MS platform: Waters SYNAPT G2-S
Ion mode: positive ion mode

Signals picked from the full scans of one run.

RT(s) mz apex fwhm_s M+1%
116 229.119 1.3e4 29 -
116 243.083 1.0e4 12 -
116 174.092 8.3e3 12 -
116 198.113 7.1e3 21 -
116 167.118 7.0e3 29 -
116 195.113 6.9e3 29 -
116 245.099 6.9e3 29 -
116 326.131 6.8e3 24 -
116 183.114 5.9e3 24 -
116 283.128 5.2e3 12 -
116 353.085 5.2e3 29 -
116 269.150 5.1e3 43 -
116 222.113 4.9e3 21 -
120 211.058 5.9e5 12 -
120 385.146 6.7e4 21 17
120 316.175 4.6e4 12 -
120 205.097 3.0e4 21 -
120 235.108 2.2e4 17 -
120 281.149 1.5e4 17 -
120 344.206 1.0e4 17 -
120 134.061 1.0e4 17 -
120 136.040 9.7e3 21 -
120 286.140 8.2e3 26 -
120 190.087 8.0e3 17 -
120 132.081 7.8e3 21 -
120 176.071 7.0e3 24 -
120 326.159 6.3e3 21 -
120 177.103 5.2e3 21 -
120 251.101 5.1e3 29 -
120 167.070 4.9e3 24 -
120 178.087 4.5e3 33 -
120 163.039 4.5e3 29 -
123 317.120 5.4e4 16 -
123 162.055 3.8e4 16 -
123 302.196 3.1e4 16 -
123 185.081 2.7e4 21 -
123 227.125 2.1e4 21 -
123 153.055 2.1e4 16 -
123 251.139 1.8e4 33 -
123 134.097 1.7e4 24 -
123 288.181 1.5e4 12 -
123 261.124 1.2e4 34 -
123 403.157 1.2e4 16 -
123 125.060 1.1e4 21 -
123 325.125 1.1e4 29 -
123 439.157 1.1e4 21 -
123 387.160 1.0e4 29 -
123 427.157 9.9e3 17 24
123 324.144 8.6e3 24 -
123 285.130 7.5e3 41 -
123 165.055 7.5e3 33 -
123 234.113 6.7e3 16 -
123 195.065 6.6e3 34 -
123 295.165 5.9e3 26 -
123 567.130 5.8e3 17 -
123 231.113 5.7e3 29 -
123 210.113 5.6e3 29 -
123 252.086 5.3e3 29 -
128 188.071 3.7e5 21 -
128 146.061 1.4e5 21 -
128 144.081 1.2e5 17 -
128 360.201 4.2e4 17 -
128 197.129 3.1e4 17 -
128 170.060 1.8e4 16 -
128 391.100 1.8e4 38 -
128 327.141 9.4e3 26 -
128 154.087 8.2e3 29 -
128 209.116 7.9e3 21 -
128 225.074 7.6e3 26 -
128 191.107 5.6e3 17 -
128 117.071 5.3e3 26 -
128 425.142 5.2e3 37 -
128 429.172 4.6e3 41 -
132 147.045 4.2e4 29 -
132 340.175 3.4e4 21 -
132 395.094 3.3e4 22 -
132 179.070 3.1e4 22 -
132 137.060 2.3e4 22 -
132 245.092 1.9e4 13 -
132 263.102 1.4e4 29 -
132 119.050 1.3e4 26 -
132 203.082 1.2e4 17 -
132 152.071 1.1e4 29 -
132 192.103 1.1e4 51 -
132 379.099 9.9e3 17 -
132 276.084 9.7e3 22 -
132 192.065 8.9e3 22 -
132 219.063 8.4e3 22 -
132 423.126 7.9e3 12 -
132 254.102 6.4e3 58 -
132 313.125 4.8e3 12 -
137 130.050 1.8e6 13 -
137 287.100 1.5e6 22 -
137 265.118 1.1e6 13 -
137 248.092 3.0e5 22 -
137 136.076 2.7e5 13 -
137 129.067 2.3e5 13 -
137 247.108 1.8e5 17 -
137 147.077 1.2e5 17 -
137 219.113 5.2e4 22 -
137 220.097 4.1e4 13 -
137 102.055 3.0e4 22 -
137 220.061 1.0e4 38 -
137 202.086 6.8e3 21 -
137 266.140 5.0e3 21 -
141 118.066 3.4e5 13 8
141 177.055 1.7e5 12 9
141 145.029 8.8e4 17 -
141 274.069 6.3e4 12 -
141 123.045 1.8e4 17 -
141 279.134 1.6e4 33 -
141 149.060 1.4e4 17 -
141 237.124 9.7e3 29 -
141 243.134 7.3e3 24 -
141 180.066 7.3e3 55 -
141 284.093 6.3e3 17 -
145 130.066 2.1e5 16 8
145 158.061 4.2e4 12 -
145 196.095 2.4e4 42 -
145 281.100 1.3e4 16 -
145 326.196 1.2e4 16 -
145 423.162 9.8e3 29 24
145 339.105 9.2e3 17 -
145 425.177 9.1e3 38 -
145 306.135 6.6e3 41 -
145 393.115 6.5e3 24 -
145 229.105 4.9e3 29 -
149 280.121 2.1e4 21 -
149 316.212 1.8e4 21 -
149 267.122 1.7e4 34 -
149 309.132 1.3e4 17 21
149 346.222 1.2e4 17 -
149 350.087 1.2e4 37 -
149 470.202 1.1e4 25 -
149 262.110 1.0e4 21 -
149 107.050 7.3e3 21 -
149 453.209 6.5e3 17 -
149 233.083 6.3e3 17 -
149 441.172 6.0e3 41 -
149 311.147 5.9e3 24 -
149 469.204 5.3e3 38 -
153 239.089 8.7e4 16 -
153 302.196 4.2e4 16 15
153 381.117 3.8e4 16 20
153 263.089 1.9e4 21 -
153 235.131 1.7e4 16 -
153 269.136 1.4e4 16 -
153 367.136 1.1e4 16 -
153 146.061 1.1e4 16 -
153 205.086 9.4e3 16 -
153 135.118 6.1e3 16 -
153 249.111 5.7e3 20 -
153 191.107 5.5e3 29 -
153 353.120 5.0e3 17 -
153 308.186 4.7e3 20 -
158 369.152 1.2e5 17 -
158 225.110 1.0e5 17 -
158 130.051 6.9e4 17 -
158 374.084 5.2e4 13 -
158 266.102 1.4e4 22 -
158 135.045 1.4e4 20 -
158 208.096 1.2e4 20 -
158 250.107 8.6e3 20 -
158 193.122 6.3e3 46 -
158 180.102 6.0e3 17 -
161 307.079 5.0e4 29 -
161 199.022 2.8e4 17 -
161 297.145 2.0e4 32 -
161 149.097 1.1e4 17 -
161 365.120 1.0e4 20 -
161 176.071 9.1e3 17 -
161 119.086 5.2e3 41 -
161 121.066 5.0e3 17 -
161 238.108 4.8e3 17 -
166 451.193 2.7e4 17 22
166 237.074 2.6e4 17 -
166 177.128 2.0e4 12 -
166 383.131 1.5e4 49 -
166 442.981 1.4e4 13 -
166 429.210 1.1e4 34 23
166 226.969 1.0e4 17 -
166 206.080 9.1e3 22 -
166 236.173 8.9e3 20 -
166 109.065 8.3e3 20 -
169 151.076 1.2e4 17 -
169 193.086 1.1e4 17 -
174 344.170 7.6e4 16 -
174 397.110 1.5e4 16 -
174 137.060 1.1e4 20 -
174 344.207 1.1e4 29 18
174 427.193 5.6e3 20 -
174 359.131 5.1e3 12 -
174 175.149 4.5e3 29 -
178 403.157 6.7e4 20 -
178 279.131 4.1e4 17 -
178 399.126 3.1e4 17 -
178 257.150 2.0e4 20 -
178 223.095 1.5e4 20 -
178 316.211 1.5e4 24 -
178 471.218 1.2e4 17 -
178 227.126 9.6e3 17 -
178 221.079 9.1e3 17 -
178 388.233 7.6e3 29 -
181 239.089 4.6e4 20 -
181 451.193 2.2e4 15 -
181 217.159 1.5e4 15 -
181 235.169 1.4e4 15 -
181 230.078 1.4e4 20 -
181 265.105 1.2e4 25 18
181 120.081 1.1e4 20 -
181 469.167 1.0e4 20 -
181 467.152 7.3e3 29 -
181 207.101 6.8e3 49 -
181 302.142 6.4e3 15 -
181 251.126 5.7e3 91 27
181 255.120 4.7e3 29 -
181 264.122 4.5e3 20 -
186 241.105 2.4e4 29 -
186 445.167 1.9e4 20 -
186 225.110 1.4e4 17 -
186 304.154 9.0e3 29 -
186 463.157 8.0e3 20 31
186 323.156 7.1e3 34 -
186 243.119 5.3e3 17 -
186 211.131 5.0e3 29 -
186 311.183 4.9e3 12 -
186 374.253 4.8e3 20 -
190 191.071 1.4e5 17 -
190 311.147 3.4e4 17 15
190 365.120 2.1e4 17 -
190 267.121 1.6e4 25 -
190 272.186 1.6e4 17 -
190 163.076 1.4e4 17 -
190 330.227 1.2e4 62 19
190 291.131 8.7e3 24 19
190 427.157 6.2e3 34 25
190 313.161 5.2e3 17 -
195 327.104 1.3e4 22 -
195 337.163 9.4e3 24 18
195 235.058 6.6e3 17 -
195 285.188 4.7e3 20 -
198 387.162 5.4e4 13 -
198 328.212 2.0e4 29 -
198 483.146 1.0e4 29 -
198 188.071 8.0e3 17 -
198 473.198 5.7e3 36 -
198 427.193 5.7e3 17 -
198 130.066 5.5e3 13 -
198 454.209 4.7e3 20 -
203 345.152 2.8e4 25 -
203 346.222 2.1e4 15 20
203 277.105 5.8e3 15 -
203 449.178 5.4e3 24 -
203 291.121 5.1e3 12 -
207 203.071 2.4e4 17 -
207 332.243 2.1e4 15 -
207 239.126 1.2e4 20 -
207 411.199 9.7e3 12 -
207 269.136 6.2e3 17 -
207 135.045 5.8e3 25 -
207 371.167 5.3e3 17 -
210 221.079 1.4e4 15 -
210 337.089 1.1e4 32 -
210 257.081 9.3e3 15 -
210 347.158 8.8e3 29 -
210 309.131 8.4e3 32 -
210 462.233 7.0e3 20 27
210 367.136 6.6e3 44 -
210 181.086 5.3e3 12 -
210 253.105 4.7e3 45 -
215 385.146 3.4e4 17 17
215 267.121 1.8e4 25 -
215 328.211 1.8e4 17 25
215 302.196 1.7e4 13 -
215 199.022 1.2e4 17 -
215 115.055 9.8e3 17 -
215 225.110 9.4e3 17 -
215 151.076 7.8e3 17 -
215 209.115 7.5e3 20 -
215 391.099 5.8e3 33 -
218 369.152 1.4e5 17 15
218 326.196 9.4e3 25 -
218 231.136 9.2e3 21 -
218 191.143 8.4e3 25 -
218 271.152 6.5e3 42 -
218 293.137 6.3e3 52 -
218 133.102 5.5e3 17 -
223 383.131 1.9e5 17 15
223 130.066 4.2e4 25 -
223 483.146 3.8e4 24 18
223 207.100 1.9e4 17 -
223 387.162 7.7e3 17 -
223 497.126 6.6e3 25 -
223 307.115 6.4e3 17 -
223 167.107 4.8e3 17 -
227 449.141 6.4e4 17 -
227 131.050 5.3e4 17 -
227 103.055 3.1e4 12 -
227 481.131 1.3e4 20 -
227 233.117 8.4e3 17 -
227 379.099 8.2e3 20 -
227 203.070 5.7e3 17 -
232 425.178 5.7e3 20 30
235 273.076 1.6e5 12 14
235 471.089 6.0e4 15 -
235 153.019 1.0e4 20 -
235 425.143 6.7e3 17 25
235 313.162 4.6e3 17 -
239 269.136 1.2e4 20 -
239 361.140 5.2e3 24 -
243 471.182 5.4e3 17 -
247 510.165 3.2e4 20 -
247 161.060 2.4e4 17 -
247 333.131 2.0e4 21 -
247 303.086 1.1e4 25 -
247 451.192 8.8e3 17 25
247 265.105 8.3e3 32 16
247 133.066 7.3e3 20 -
247 263.067 6.8e3 17 -
252 286.202 8.9e3 29 21
252 409.146 5.5e3 32 24
252 233.077 5.0e3 20 -
255 369.152 9.2e5 12 15
255 311.149 5.1e4 12 18
255 135.117 1.6e4 12 -
255 265.143 1.4e4 17 -
255 193.062 1.3e4 12 -
255 400.081 1.1e4 20 -
255 107.086 1.1e4 12 -
255 184.058 8.7e3 20 -
255 153.128 8.1e3 17 -
255 337.162 6.3e3 17 -
255 283.154 6.2e3 12 -
255 353.160 5.1e3 20 -
255 217.032 4.9e3 20 -
255 281.173 4.7e3 29 -
260 293.147 7.7e5 15 11
260 271.166 2.6e5 15 -
260 130.066 8.0e4 12 -
260 130.050 5.1e4 15 -
260 254.139 3.2e4 15 -
260 129.067 2.5e4 24 -
260 147.077 2.5e4 15 -
260 125.097 2.5e4 15 -
260 747.247 1.3e4 20 -
260 315.129 7.9e3 15 -
260 267.121 7.5e3 15 -
260 385.146 6.3e3 15 -
260 272.073 5.2e3 29 -
260 355.173 5.2e3 24 -
264 429.173 8.1e4 15 -
264 330.227 1.3e4 12 -
264 449.141 6.8e3 29 -
264 221.078 5.2e3 17 -
267 203.071 1.0e4 20 -
267 233.154 4.7e3 15 -
272 369.152 1.1e6 13 -
272 293.138 2.9e4 13 17
272 193.121 2.9e4 17 -
272 193.062 2.1e4 13 -
272 391.133 1.9e4 17 17
272 147.117 1.9e4 17 -
272 450.176 1.3e4 20 -
272 211.133 1.2e4 17 -
272 153.128 1.1e4 25 -
272 275.127 1.1e4 17 -
272 175.112 1.0e4 17 -
272 247.133 1.0e4 17 -
272 165.128 9.9e3 24 -
272 184.057 9.5e3 21 -
272 328.212 9.4e3 17 -
272 301.162 8.3e3 29 -
272 283.154 8.0e3 20 -
272 157.102 6.2e3 17 -
272 105.071 5.1e3 17 -
272 119.086 5.0e3 17 -
275 253.155 1.2e4 28 -
275 379.100 6.3e3 13 -
275 385.120 5.2e3 21 -
280 330.228 1.1e5 13 -
280 285.185 1.9e4 17 -
280 479.117 1.3e4 17 -
280 291.121 7.7e3 17 -
284 411.162 1.3e4 17 21
284 409.183 4.6e3 17 -
289 193.120 5.6e3 15 -
292 333.131 1.1e4 12 -
292 371.166 6.0e3 37 -
296 303.086 3.4e5 15 14
296 501.099 1.2e5 15 22
296 325.068 2.9e4 24 -
296 532.029 1.1e4 24 27
296 177.055 1.1e4 15 -
296 153.019 9.3e3 15 -
296 517.067 8.6e3 24 -
296 203.107 6.9e3 15 -
296 385.146 6.7e3 15 16
296 199.021 6.0e3 15 -
300 286.202 8.5e5 13 -
300 450.175 1.2e5 13 -
